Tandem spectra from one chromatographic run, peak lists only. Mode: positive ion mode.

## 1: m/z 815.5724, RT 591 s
115.0766,21;
117.0910,39;
157.1062,27;
175.1345,40;
185.1150,13;
186.1239,51;
206.1418,24;
233.1748,27;
244.1682,19;
255.1578,12;
331.2090,15;
389.2509,71;
390.2582,14;
447.2961,60;
448.2902,14;
505.3375,56;
506.3388,26;
563.3810,44;
564.3871,23;
621.4259,38;
622.4194,13;
679.4661,46;
680.4697,16;
737.5064,49;
738.5147,13;
795.5407,17;
796.5421,15;
815.5667,999

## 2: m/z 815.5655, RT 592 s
99.0837,13;
115.0779,13;
117.0904,38;
157.1052,28;
175.1355,38;
186.1228,24;
215.1527,13;
233.1783,26;
244.1666,30;
331.2103,15;
337.1073,16;
389.2529,73;
445.2739,13;
447.2925,67;
503.3259,19;
505.3370,55;
506.3439,13;
563.3770,75;
621.4160,61;
622.4312,15;
634.5798,13;
677.4399,15;
679.4644,67;
680.4756,23;
737.5088,48;
795.5389,27;
796.5585,13;
815.5676,999

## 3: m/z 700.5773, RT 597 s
252.2691,95;
264.2695,999;
265.2721,207;
282.2799,156;
283.2854,30;
490.5032,33;
502.4992,80;
503.5061,33;
520.5137,179;
521.5151,90;
682.5641,91;
683.5734,55

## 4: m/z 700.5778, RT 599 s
117.0918,48;
184.0719,95;
252.2689,126;
264.2699,999;
265.2748,310;
282.2826,180;
283.2806,66;
339.2973,71;
502.5124,51;
504.5117,61;
520.5139,200;
521.5107,88;
622.0264,59;
682.5637,106;
683.5782,67

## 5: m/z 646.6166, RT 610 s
250.2525,118;
251.2597,37;
252.2684,70;
262.2532,839;
263.2600,215;
264.2708,677;
265.2703,160;
280.2641,225;
281.2699,38;
282.2808,108;
337.1062,999;
611.5947,39;
628.6079,122;
629.6055,82;
644.4746,35

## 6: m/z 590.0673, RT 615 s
115.0750,52;
174.0716,75;
175.0720,52;
232.1170,64;
264.2686,80;
283.2604,75;
389.2567,81;
505.3374,58;
506.3420,50;
559.0229,115;
590.0687,999

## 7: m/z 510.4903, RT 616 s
224.2383,129;
236.2386,999;
237.2402,175;
252.2679,84;
254.2485,174;
255.2524,31;
264.2695,852;
265.2729,139;
282.2799,146;
492.4791,49;
508.5837,42

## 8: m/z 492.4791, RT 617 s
224.2336,117;
236.2388,999;
237.2410,249;
242.2782,92;
252.2681,99;
254.2503,208;
264.2707,903;
265.2744,170;
282.2841,167;
309.8137,93;
318.7929,157;
319.7967,84;
336.8032,450;
352.8234,81;
381.8011,289;
408.7915,87;
426.7916,133

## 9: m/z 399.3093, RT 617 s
115.9639,49;
116.9713,55;
117.9586,42;
133.9750,68;
149.9864,49;
396.4207,118;
397.3472,41;
397.4279,51;
399.3094,999

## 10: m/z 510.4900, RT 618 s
224.2377,170;
236.2377,999;
237.2425,196;
252.2677,84;
253.2717,36;
254.2514,144;
256.2679,44;
264.2695,696;
265.2729,200;
282.2792,170;
283.2698,38;
381.8027,32;
492.4790,39;
507.3430,33;
508.4587,32;
508.5772,84

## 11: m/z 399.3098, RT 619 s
115.9647,145;
116.9717,66;
117.9607,62;
135.9719,42;
163.0733,42;
396.4219,218;
397.3369,45;
397.4247,80;
399.3092,999

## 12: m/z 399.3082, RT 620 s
115.9650,165;
117.9581,44;
396.4229,208;
397.4205,98;
399.3095,999

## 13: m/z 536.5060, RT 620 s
236.2374,47;
250.2548,95;
251.2574,35;
262.2536,999;
263.2569,201;
264.2677,103;
280.2650,198;
281.2680,46;
282.2803,33;
336.8049,55;
381.8017,53;
426.8014,42;
489.8048,34;
518.4919,35

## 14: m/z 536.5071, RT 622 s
95.0873,31;
226.8932,48;
250.2524,135;
262.2530,999;
263.2559,197;
264.2680,106;
265.2722,54;
280.2650,186;
281.2687,60;
282.2802,45;
309.8222,32;
336.8051,106;
337.8123,51;
354.8119,52;
363.7912,59;
379.8060,44;
381.8001,202;
408.7911,60;
424.8027,48;
426.7971,106;
489.8112,80;
518.4896,38

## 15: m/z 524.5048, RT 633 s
238.2544,95;
250.2541,999;
251.2563,195;
264.2686,93;
265.2700,50;
268.2649,188;
269.2672,36;
282.2795,39

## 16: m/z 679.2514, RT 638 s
337.1058,412;
338.1049,63;
365.1371,999;
366.1411,219

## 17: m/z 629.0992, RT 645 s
117.0919,36;
174.0723,35;
175.0675,35;
175.1336,40;
203.0943,29;
232.1145,37;
233.1747,28;
249.0604,30;
255.1611,27;
261.1400,41;
273.1873,25;
351.2148,28;
380.2450,34;
389.2535,60;
409.2728,53;
409.7692,47;
438.2838,59;
447.2936,99;
467.3137,41;
481.2314,29;
496.3287,56;
505.3368,92;
506.3289,32;
525.3556,45;
563.3782,53;
583.3984,30;
621.4203,77;
629.1003,999

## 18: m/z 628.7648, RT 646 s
117.0917,54;
157.1035,32;
174.0747,54;
175.1294,32;
203.0950,66;
261.1365,33;
290.1566,31;
331.2108,44;
365.1437,39;
371.2484,25;
380.2444,34;
389.2536,61;
409.2693,59;
409.7678,39;
438.2921,56;
447.2915,91;
448.3018,29;
467.3165,43;
496.3303,41;
505.3352,62;
563.3842,61;
564.3858,37;
583.3911,28;
621.4163,71;
622.4323,25;
628.7645,999

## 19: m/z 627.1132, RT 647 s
232.1146,30;
389.2505,49;
438.2928,39;
447.2946,48;
496.3341,40;
505.3411,36;
541.0059,38;
542.0128,76;
560.0234,42;
621.4181,41;
623.0324,66;
624.0366,999;
625.0385,129

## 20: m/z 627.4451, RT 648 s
155.0799,35;
174.0732,45;
175.1350,31;
351.2231,35;
389.2542,36;
409.2715,42;
447.2975,42;
479.9913,37;
505.3427,34;
542.0167,121;
560.0212,45;
563.3712,37;
623.0362,36;
624.0364,999;
625.0369,151

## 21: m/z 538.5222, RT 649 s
252.2695,115;
264.2691,999;
265.2726,208;
282.2800,181;
283.2836,43;
520.5094,36

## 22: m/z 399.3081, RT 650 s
115.9659,119;
116.9739,94;
117.9603,50;
126.9705,47;
399.3080,999

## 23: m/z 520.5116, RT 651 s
252.2700,131;
253.2745,32;
264.2691,999;
265.2723,222;
282.2790,186;
283.2840,31

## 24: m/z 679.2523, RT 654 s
264.2701,44;
337.1067,525;
338.1149,104;
365.1363,999;
366.1419,197;
367.1396,52

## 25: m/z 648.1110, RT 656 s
115.0752,27;
117.0920,61;
157.1028,27;
157.1214,23;
175.1327,50;
203.0915,23;
232.1178,34;
313.1981,65;
337.1055,451;
371.2443,26;
380.2453,28;
380.7471,32;
389.2504,90;
409.2672,51;
409.7747,34;
438.2944,66;
447.2939,85;
467.3146,44;
505.3351,62;
506.3380,29;
525.3538,49;
554.3733,34;
563.3815,51;
583.4054,36;
612.4164,30;
621.4233,75;
622.4222,26;
648.1118,999

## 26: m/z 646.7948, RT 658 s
99.0821,119;
117.0920,252;
157.1031,212;
157.1211,145;
174.0720,162;
175.1338,290;
186.1245,268;
203.0942,245;
244.1662,114;
331.2058,114;
337.1067,999;
380.2494,207;
389.2526,373;
409.2716,283;
429.2802,129;
438.2935,268;
438.7955,213;
447.2956,574;
448.2939,151;
467.3146,288;
496.3298,257;
505.3380,507;
506.3486,136;
525.3555,142;
563.3868,344;
564.3826,171;
621.4182,347;
622.4280,113

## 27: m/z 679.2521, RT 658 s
337.1054,556;
338.1109,122;
365.1366,999;
366.1420,220

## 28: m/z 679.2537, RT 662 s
337.1061,494;
338.1126,132;
339.1153,31;
365.1361,999;
366.1412,241

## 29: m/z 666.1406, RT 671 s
87.0457,428;
99.0820,476;
108.0860,376;
115.0755,432;
117.0905,735;
157.1062,376;
186.1263,536;
261.1372,342;
273.1849,359;
380.2484,342;
389.2522,925;
409.2722,999;
438.2892,826;
438.7949,696;
447.2946,566;
467.3150,385;
496.3284,355;
505.3332,744;
506.3310,428;
525.3565,601;
525.8594,536;
563.3769,510;
621.4255,480

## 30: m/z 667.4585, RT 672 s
115.0751,26;
157.1035,40;
157.1245,26;
175.1337,35;
186.1234,42;
249.0588,29;
273.1919,29;
331.2071,29;
371.2317,27;
380.2550,51;
389.2490,56;
409.2735,100;
409.7681,31;
429.2774,25;
438.2898,73;
438.7867,30;
447.2919,74;
448.2946,34;
467.3123,40;
467.8115,43;
496.3415,43;
505.3383,83;
525.3522,74;
563.3764,72;
621.4265,69;
622.4248,52;
665.5333,25;
667.4579,999

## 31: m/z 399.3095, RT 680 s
115.9635,107;
116.9717,66;
117.9617,72;
147.1163,46;
264.1076,59;
352.6861,79;
353.1815,57;
379.3095,43;
397.2991,41;
399.3090,999

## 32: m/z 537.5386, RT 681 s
105.0339,32;
115.9649,31;
226.8974,36;
254.2479,34;
281.2943,167;
282.2790,999;
283.2825,220;
299.3054,260;
300.3078,59;
309.8182,35;
318.7846,48;
336.8044,121;
354.8156,85;
363.7872,70;
381.8011,248;
399.8113,59;
408.7886,60;
415.8073,36;
426.7967,192;
444.8158,44;
471.7969,82;
489.8088,86

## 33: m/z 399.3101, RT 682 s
95.0871,57;
115.9654,118;
116.9732,94;
117.9590,51;
248.0711,54;
353.1833,56;
399.3093,999

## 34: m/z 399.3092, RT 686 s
115.9650,169;
116.9729,59;
133.9731,100;
247.9297,52;
399.3099,999

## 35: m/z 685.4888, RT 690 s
99.0809,283;
117.0906,489;
175.1342,460;
234.1783,280;
341.3069,236;
351.2333,324;
380.2454,474;
389.2537,448;
409.2650,843;
438.2838,469;
438.7929,492;
447.2956,734;
467.3085,286;
496.3321,575;
505.3336,793;
525.3571,498;
545.3833,239;
563.3735,469;
621.4188,404;
679.4563,999;
680.4756,253

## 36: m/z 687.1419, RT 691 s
117.0897,40;
175.1376,39;
186.1236,29;
233.1743,26;
313.1946,29;
313.2711,26;
331.2075,33;
351.2289,33;
351.7318,28;
380.2445,62;
389.2499,63;
409.2672,39;
409.7691,30;
429.2819,25;
438.2848,71;
438.7928,50;
447.2985,52;
467.3202,50;
467.8102,47;
496.3341,26;
505.3321,77;
506.3439,28;
525.3502,53;
554.3677,37;
563.3829,72;
621.4214,63;
679.4664,58;
687.1422,999

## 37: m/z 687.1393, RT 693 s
117.0924,43;
157.1037,67;
175.1348,46;
186.1252,27;
273.1941,37;
331.2141,34;
351.2244,48;
371.2430,29;
380.2472,53;
389.2535,56;
390.2572,28;
409.2686,71;
409.7709,31;
410.2642,31;
438.2911,56;
438.7814,25;
447.2932,74;
467.3071,46;
467.8105,25;
496.3340,68;
496.8352,31;
505.3365,56;
525.3522,31;
563.3785,49;
621.4179,25;
679.4689,70;
680.4668,28;
687.1431,999

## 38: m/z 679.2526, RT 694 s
117.0909,42;
175.1315,42;
186.1229,36;
337.1067,473;
338.1115,88;
365.1354,999;
366.1404,199;
389.2613,44;
409.2693,31;
438.2828,32;
447.2995,32;
448.2978,31;
467.3126,45;
467.8121,69;
496.3269,46;
505.3340,48;
554.3679,31;
563.3807,50

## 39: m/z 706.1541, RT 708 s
117.0864,38;
313.1949,39;
365.1356,864;
366.1377,198;
380.2461,48;
389.2503,57;
438.2840,55;
447.2915,52;
467.3106,59;
496.3217,80;
496.8243,51;
503.3235,42;
505.3319,53;
525.3511,46;
554.3843,81;
563.3669,47;
679.4695,40;
706.1525,999

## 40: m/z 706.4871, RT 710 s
117.0911,42;
186.1219,42;
313.1996,36;
337.1061,29;
351.2207,30;
365.1364,585;
366.1409,92;
371.2353,42;
380.2498,45;
389.2500,37;
409.2664,28;
409.7687,34;
438.2838,40;
438.8000,44;
447.2888,32;
467.3100,69;
496.2501,29;
496.3257,35;
505.3391,40;
525.3569,41;
525.8552,41;
554.3753,31;
563.3817,56;
621.4186,70;
622.4228,31;
679.4464,37;
680.4606,26;
706.4886,999

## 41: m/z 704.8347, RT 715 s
115.0764,120;
117.0911,158;
157.1062,87;
186.1200,91;
331.2084,80;
351.2226,72;
365.1357,999;
366.1378,143;
380.2447,152;
380.7527,84;
389.2537,166;
409.2689,172;
409.7725,116;
438.2915,114;
438.7880,114;
447.2955,165;
448.2962,92;
467.3106,180;
496.3281,189;
505.3397,175;
525.3483,134;
554.8668,71;
563.3748,84;
583.3926,88;
621.4197,91;
622.4256,96;
679.4503,68;
680.4651,78

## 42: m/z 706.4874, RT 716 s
117.0910,29;
175.1293,21;
186.1231,26;
365.1362,268;
366.1365,44;
371.2428,15;
380.2440,37;
380.7461,26;
389.2538,60;
409.2615,26;
409.7716,24;
429.2838,15;
438.2891,86;
438.7920,21;
447.2924,44;
467.3105,51;
496.3350,43;
496.8382,22;
505.3397,51;
525.3560,28;
525.8558,19;
554.3726,31;
563.3826,35;
583.3973,16;
621.4208,57;
679.4679,31;
680.4661,18;
706.4876,999

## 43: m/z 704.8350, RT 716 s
99.0813,68;
117.0922,143;
157.1028,103;
175.1331,112;
186.1241,98;
313.2000,84;
351.2269,137;
365.1363,999;
366.1393,165;
380.2485,131;
389.2509,253;
409.2652,170;
409.7700,105;
438.2898,242;
438.7942,110;
447.2922,180;
467.3122,206;
467.8125,150;
496.3295,232;
496.8380,103;
505.3351,198;
525.3530,92;
554.3729,103;
554.8812,90;
563.3729,129;
621.4288,130;
679.4615,182;
680.4640,67

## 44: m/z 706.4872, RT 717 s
99.0808,19;
117.0921,19;
175.1318,20;
273.1871,19;
313.1986,31;
365.1362,375;
366.1423,58;
371.2373,16;
380.2464,45;
380.7491,28;
389.2498,40;
409.2713,54;
438.2899,64;
439.2934,17;
447.2943,50;
467.3213,25;
496.3282,37;
496.8332,25;
505.3345,47;
506.3365,22;
525.3526,28;
525.8553,31;
563.3821,22;
621.4225,57;
622.4340,21;
679.4651,40;
680.4651,16;
706.4868,999

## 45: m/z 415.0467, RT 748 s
105.0335,460;
149.0598,999;
150.0631,80;
150.9827,131;
168.9955,47;
176.9986,48;
182.9728,31;
195.0110,137;
212.9868,103;
213.0165,39;
220.9859,35;
230.9957,48;
238.9997,223;
239.9987,47;
257.0114,39;
265.0148,67;
281.0314,30;
283.0254,338;
284.0261,40

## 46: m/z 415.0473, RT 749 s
105.0339,356;
149.0591,999;
150.0619,85;
150.9824,123;
168.9935,60;
177.0008,36;
194.9713,37;
195.0126,90;
212.9827,99;
220.9880,41;
230.9955,35;
239.0002,209;
240.0044,35;
257.0121,70;
265.0078,35;
283.0247,264;
284.0280,71

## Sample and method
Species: Homo sapiens
MS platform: maXis
Preparation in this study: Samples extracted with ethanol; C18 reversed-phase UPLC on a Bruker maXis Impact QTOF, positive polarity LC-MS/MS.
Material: feces
Method: C18 RP-UPLC maXis Impact positive mode
Clinical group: healthy late preterm infant
Tags: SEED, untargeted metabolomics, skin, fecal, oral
